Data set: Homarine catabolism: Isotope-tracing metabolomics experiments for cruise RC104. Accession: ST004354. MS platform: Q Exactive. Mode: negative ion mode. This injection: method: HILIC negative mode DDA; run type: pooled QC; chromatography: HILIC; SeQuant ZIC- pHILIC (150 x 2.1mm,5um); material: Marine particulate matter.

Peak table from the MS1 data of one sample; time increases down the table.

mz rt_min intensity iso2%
160.0507 4.48 1.5e4 -
127.0501 4.48 1.4e4 -
164.0820 4.48 1.3e4 -
182.9305 4.48 1.2e4 -
141.0003 4.50 6.5e4 -
103.0388 4.52 2.6e4 -
96.9761 4.55 7.7e4 -
248.9729 4.55 2.5e4 -
103.9189 4.55 1.3e4 -
157.0106 4.55 1.2e4 -
207.0881 4.57 2.4e4 -
61.1149 4.61 7.1e4 -
211.2777 4.61 4.0e4 -
139.0059 4.61 2.6e4 -
211.0665 4.61 1.5e4 -
134.8637 4.61 1.5e4 -
211.0618 4.61 1.4e4 -
138.9404 4.63 1.5e4 -
113.0232 4.63 1.4e4 -
236.1244 4.65 1.7e4 -
103.9976 4.65 1.4e4 -
61.0261 4.65 1.3e4 -
61.0163 4.68 4.2e4 -
217.1187 4.68 2.5e4 -
127.0501 4.68 1.4e4 -
135.0665 4.68 1.4e4 -
164.0013 4.68 1.3e4 -
172.9570 4.70 3.9e4 -
207.0882 4.70 3.0e4 -
154.9464 4.72 1.5e4 -
61.0166 4.74 5.2e4 -
61.1148 4.77 5.9e4 -
88.0391 4.77 4.5e4 -
292.1918 4.77 2.1e4 -
244.9055 4.77 1.9e4 -
162.0775 4.77 1.6e4 -
133.0508 4.78 5.7e4 -
163.0616 4.78 4.9e4 -
171.0667 4.78 4.2e4 -
108.0191 4.78 3.4e4 -
97.0394 4.78 3.3e4 -
134.0712 4.78 3.1e4 -
66.0085 4.78 3.0e4 -
121.0395 4.78 2.9e4 -
108.0554 4.78 2.9e4 -
152.0377 4.78 2.7e4 -
177.0773 4.78 2.5e4 -
207.0883 4.78 2.3e4 -
212.0258 4.78 1.5e4 -
94.0285 4.78 1.4e4 -
98.0346 4.78 1.4e4 -
135.0552 4.78 1.4e4 -
117.0189 4.78 1.3e4 -
164.0456 4.78 1.2e4 -
118.0398 4.83 4.4e4 -
147.0666 4.83 4.0e4 -
159.0666 4.83 3.2e4 -
149.0459 4.83 2.1e4 -
198.0779 4.83 2.0e4 -
139.9744 4.83 1.6e4 -
145.0509 4.85 9.5e4 -
95.0238 4.85 3.6e4 -
113.0344 4.85 1.8e4 -
165.0772 4.85 1.4e4 -
80.0105 4.87 6.0e4 -
132.0191 4.87 1.2e4 -
211.2789 4.90 4.4e4 -
125.8991 4.90 1.8e4 -
176.8423 4.90 1.6e4 -
212.1233 4.90 1.3e4 -
61.0177 4.91 4.5e4 -
108.9952 4.91 2.0e4 -
61.0168 4.93 8.5e4 -
211.9113 4.93 2.3e4 -
258.1456 4.93 1.3e4 -
145.0508 4.95 3.8e4 -
212.2363 4.95 2.6e4 -
61.1150 4.97 7.7e4 -
88.0391 4.97 3.8e4 -
61.0161 4.97 3.5e4 -
65.0132 4.99 7.4e4 -
173.0824 4.99 1.9e4 -
94.0033 4.99 1.7e4 -
84.0190 4.99 1.7e4 -
165.0772 4.99 1.5e4 -
172.0619 4.99 1.5e4 -
265.1573 5.01 1.6e4 -
76.9867 5.04 2.2e4 -
108.0190 5.04 2.1e4 -
189.0774 5.04 1.8e4 -
90.0084 5.04 1.5e4 -
92.0322 5.04 1.3e4 -
212.3617 5.04 1.3e4 -
89.0132 5.04 1.2e4 -
133.0508 5.06 4.5e4 -
135.0431 5.08 4.3e4 -
228.0694 5.08 1.7e4 -
101.0343 5.08 1.4e4 -
156.0557 5.08 1.2e4 -
93.0000 5.13 7.7e4 -
139.0502 5.15 1.4e4 -
146.0349 5.15 1.3e4 -
144.0556 5.17 2.3e4 -
180.0707 5.19 2.0e4 -
215.8369 5.19 1.6e4 -
136.0464 5.19 1.6e4 -
61.0169 5.21 5.2e4 -
198.0779 5.21 1.8e4 -
177.0773 5.23 2.2e4 -
61.0030 5.23 1.6e4 -
211.9117 5.25 2.6e4 -
207.9444 5.25 2.1e4 -
98.9655 5.25 1.7e4 -
235.9532 5.25 1.7e4 -
122.0347 5.27 3.3e4 -
355.1872 5.27 1.3e4 -
91.0208 5.29 5.3e4 -
197.0422 5.29 3.6e4 -
212.2382 5.29 2.3e4 -
281.2484 5.29 1.9e4 -
156.9954 5.29 1.7e4 -
129.0181 5.31 4.1e4 -
61.0256 5.31 2.3e4 -
252.9299 5.31 1.7e4 -
133.0508 5.34 3.5e4 -
119.0602 5.34 1.6e4 -
171.1017 5.34 1.6e4 -
189.0773 5.34 1.4e4 -
243.8990 5.36 6.2e4 -
147.0665 5.36 2.9e4 -
61.0034 5.36 1.7e4 -
158.9553 5.36 1.5e4 -
248.8932 5.38 3.6e4 -
245.8945 5.38 3.2e4 -
186.9049 5.38 2.1e4 -
273.0761 5.40 2.1e4 -
61.0263 5.40 1.7e4 -
161.9127 5.42 1.9e4 -
225.9261 5.42 1.7e4 -
250.8914 5.42 1.6e4 -
207.0658 5.44 5.2e4 -
61.9901 5.44 4.2e4 -
241.8986 5.44 3.1e4 -
61.1154 5.44 2.9e4 -
316.9209 5.44 2.2e4 -
211.7863 5.44 1.7e4 -
95.9844 5.44 1.5e4 -
132.0192 5.44 1.5e4 -
231.9430 5.46 2.8e4 -
248.9729 5.46 2.1e4 -
62.9912 5.46 1.8e4 -
236.1245 5.46 1.7e4 -
204.9561 5.46 1.6e4 -
164.9630 5.48 2.9e4 -
61.0016 5.48 2.0e4 -
124.9828 5.48 2.0e4 -
474.2853 5.48 1.7e4 -
121.0283 5.50 2.6e4 -
62.1133 5.50 1.9e4 -
96.9343 5.50 1.8e4 -
186.9578 5.50 1.2e4 -
103.9189 5.53 1.3e4 -
62.9841 5.55 5.2e4 -
139.9744 5.55 2.2e4 -
61.0059 5.55 1.3e4 -
61.8612 5.55 1.2e4 -
211.2785 5.58 5.0e4 -
210.9455 5.58 1.3e4 -
61.0028 5.60 1.4e4 -
145.0509 5.62 9.3e4 -
120.0555 5.62 8.6e4 -
92.0241 5.62 8.3e4 -
133.0508 5.62 6.6e4 -
130.0398 5.62 6.3e4 -
121.0507 5.62 5.7e4 -
136.0505 5.62 5.7e4 -
131.0351 5.62 5.0e4 -
111.0551 5.62 4.9e4 -
163.0615 5.62 4.6e4 -
157.0510 5.62 4.3e4 -
186.0777 5.62 4.1e4 -
171.0667 5.62 3.8e4 -
122.0347 5.62 3.5e4 -
159.0666 5.62 3.5e4 -
134.0712 5.62 2.4e4 -
175.0616 5.62 2.3e4 -
149.0458 5.62 2.2e4 -
66.0084 5.62 2.2e4 -
90.0084 5.62 2.1e4 -
177.0773 5.62 1.9e4 -
76.9867 5.62 1.8e4 -
162.0775 5.62 1.7e4 -
133.0396 5.64 1.9e4 -
121.0395 5.64 1.7e4 -
207.9443 5.64 1.7e4 -
188.0920 5.64 1.4e4 -
157.0106 5.64 1.3e4 -
212.0184 5.66 5.1e4 -
283.6360 5.66 4.7e4 -
283.6310 5.66 2.7e4 -
212.1231 5.66 1.6e4 -
61.0086 5.66 1.5e4 -
189.0773 5.66 1.4e4 -
112.0503 5.66 1.3e4 -
127.0501 5.66 1.2e4 -
105.0445 5.68 7.7e4 -
71.0125 5.68 6.9e4 -
61.0169 5.68 6.3e4 -
118.0398 5.68 6.1e4 -
65.9972 5.68 3.3e4 -
116.9583 5.68 2.6e4 -
135.0664 5.68 2.2e4 -
211.7866 5.68 2.0e4 -
74.0234 5.68 1.8e4 -
135.0552 5.68 1.6e4 -
212.1308 5.70 5.0e4 -
68.0129 5.70 4.2e4 -
61.0156 5.70 3.4e4 -
114.0184 5.70 3.0e4 -
101.9796 5.70 2.9e4 -
236.1245 5.70 1.9e4 -
211.0619 5.70 1.6e4 -
167.9516 5.70 1.4e4 -
119.9776 5.73 1.4e4 -
107.0357 5.77 7.9e4 -
211.2792 5.77 7.1e4 -
212.8742 5.77 6.8e4 -
212.0168 5.79 5.2e4 -
198.0781 5.79 1.9e4 -
61.0361 5.81 4.4e4 -
152.0376 5.81 2.0e4 -
61.0206 5.81 1.5e4 -
212.3617 5.81 1.5e4 -
235.9532 5.81 1.4e4 -
141.0003 5.83 9.2e4 -
61.0166 5.83 8.9e4 -
212.0252 5.83 1.8e4 -
110.0428 5.85 1.4e4 -
212.1233 5.88 1.9e4 -
61.1150 5.90 9.8e4 -
61.9781 5.90 1.8e4 -
61.0168 5.92 4.6e4 -
188.0920 5.92 1.5e4 -
61.0165 5.95 4.6e4 -
355.1873 5.95 1.9e4 -
145.0509 5.97 6.9e4 -
211.0665 5.97 1.5e4 -
119.0602 5.97 1.5e4 -
144.0556 5.97 1.2e4 -
62.9841 5.99 2.2e4 -
238.1275 5.99 2.1e4 -
96.9761 6.01 5.5e4 -
235.9533 6.01 1.2e4 -
91.0388 6.04 8.2e4 -
212.0173 6.06 4.5e4 -
143.0627 6.06 1.8e4 -
148.1121 6.08 4.7e4 -
211.9115 6.10 3.6e4 -
194.0302 6.10 2.3e4 -
61.0167 6.12 9.0e4 -
115.0752 6.12 7.9e4 -
172.0065 6.12 5.6e4 -
212.2361 6.12 2.6e4 -
281.2485 6.12 1.8e4 -
61.0033 6.12 1.7e4 -
61.0042 6.12 1.3e4 -
125.8979 6.12 1.3e4 -
61.1150 6.15 8.2e4 -
212.1314 6.15 4.2e4 -
143.0565 6.15 3.5e4 -
133.0507 6.15 2.4e4 -
210.0589 6.17 8.9e4 -
294.1790 6.17 1.2e4 -
144.0598 6.19 1.0e5 -
265.1573 6.19 1.6e4 -
61.0010 6.22 5.6e4 -
202.0509 6.22 2.0e4 -
137.0426 6.22 1.6e4 -
307.0609 6.22 1.5e4 -
96.9761 6.24 6.3e4 -
125.8990 6.24 1.5e4 -
212.1229 6.29 1.8e4 -
157.0107 6.29 1.3e4 -
243.0619 6.31 7.9e4 -
133.0507 6.31 4.7e4 -
165.0748 6.31 1.8e4 -
123.0552 6.33 8.5e4 -
131.0351 6.33 5.6e4 -
130.0399 6.33 5.4e4 -
134.0712 6.33 3.2e4 -
162.0663 6.33 2.6e4 -
144.0556 6.33 2.4e4 -
175.0617 6.33 2.1e4 -
119.0602 6.33 1.5e4 -
146.0350 6.33 1.5e4 -
156.9954 6.33 1.2e4 -
120.0555 6.35 1.0e5 -
124.0505 6.35 8.7e4 -
105.0445 6.35 8.7e4 -
111.0551 6.35 8.3e4 -
133.0509 6.35 7.6e4 -
68.0129 6.35 7.6e4 -
150.0663 6.35 7.5e4 -
121.0508 6.35 7.4e4 -
134.0349 6.35 7.3e4 -
110.0347 6.35 7.1e4 -
148.0506 6.35 7.0e4 -
136.0505 6.35 6.6e4 -
147.0665 6.35 6.3e4 -
171.0667 6.35 6.1e4 -
138.0662 6.35 5.5e4 -
95.0238 6.35 5.4e4 -
122.0348 6.35 5.3e4 -
157.0510 6.35 5.1e4 -
118.0398 6.35 4.9e4 -
96.0554 6.35 4.8e4 -
163.0616 6.35 4.5e4 -
186.0777 6.35 4.4e4 -
159.0667 6.35 4.4e4 -
76.9867 6.35 3.8e4 -
108.0554 6.35 3.7e4 -
66.0085 6.35 3.2e4 -
108.0191 6.35 3.0e4 -
161.0823 6.35 2.8e4 -
172.0619 6.35 2.7e4 -
189.0774 6.35 2.5e4 -
135.0552 6.35 2.4e4 -
121.0395 6.35 2.4e4 -
162.0775 6.35 2.3e4 -
173.0824 6.35 2.2e4 -
198.0779 6.35 1.8e4 -
127.0501 6.35 1.7e4 -
235.9532 6.35 1.5e4 -
139.0501 6.35 1.4e4 -
151.0614 6.35 1.4e4 -
94.0285 6.35 1.3e4 -
138.0298 6.35 1.3e4 -
164.0343 6.38 1.8e4 -
93.0081 6.38 1.7e4 -
158.9553 6.38 1.6e4 -
160.9484 6.38 1.5e4 -
61.1150 6.40 7.7e4 -
61.0164 6.40 5.6e4 -
211.2788 6.40 5.4e4 -
112.0221 6.40 1.3e4 -
103.0136 6.42 2.1e4 -
139.9744 6.42 1.7e4 -
134.9594 6.42 1.3e4 -
212.0256 6.45 1.6e4 -
121.0283 6.47 2.9e4 -
179.9575 6.49 1.8e4 -
61.0106 6.49 1.3e4 -
134.9722 6.53 1.7e4 -
103.9976 6.53 1.5e4 -
95.9829 6.55 1.6e4 -
61.0167 6.57 8.3e4 -
105.9881 6.57 4.1e4 -
188.9386 6.57 2.9e4 -
76.9900 6.57 2.7e4 -
235.9532 6.57 1.3e4 -
157.0861 6.57 1.3e4 -
236.1243 6.57 1.3e4 -
170.0814 6.57 1.3e4 -
133.0508 6.60 3.2e4 -
172.0619 6.60 1.2e4 -
123.9009 6.62 3.7e4 -
159.0664 6.62 2.4e4 -
79.9561 6.64 2.1e4 -
128.0341 6.64 1.5e4 -
211.0620 6.64 1.4e4 -
92.0241 6.67 6.8e4 -
105.9881 6.67 4.2e4 -
172.1210 6.67 2.0e4 -
132.0192 6.67 1.7e4 -
66.0085 6.67 1.5e4 -
90.0264 6.69 3.3e4 -
228.0694 6.69 1.9e4 -
328.0450 6.69 1.4e4 -
228.9314 6.71 2.0e4 -
61.0145 6.71 1.5e4 -
204.9124 6.73 1.6e4 -
211.9118 6.75 2.8e4 -
61.0167 6.77 6.0e4 -
90.0264 6.80 6.0e4 -
194.9051 6.80 1.5e4 -
122.9664 6.82 5.5e4 -
80.0105 6.82 4.7e4 -
211.2781 6.82 3.9e4 -
162.9591 6.82 3.2e4 -
206.0461 6.82 1.7e4 -
206.9366 6.82 1.3e4 -
61.0361 6.84 4.5e4 -
212.0187 6.84 2.6e4 -
211.7863 6.84 1.5e4 -
98.9325 6.84 1.5e4 -
136.0505 6.86 6.0e4 -
131.0352 6.86 5.1e4 -
121.0508 6.86 5.1e4 -
157.0510 6.86 4.5e4 -
186.0777 6.86 3.2e4 -
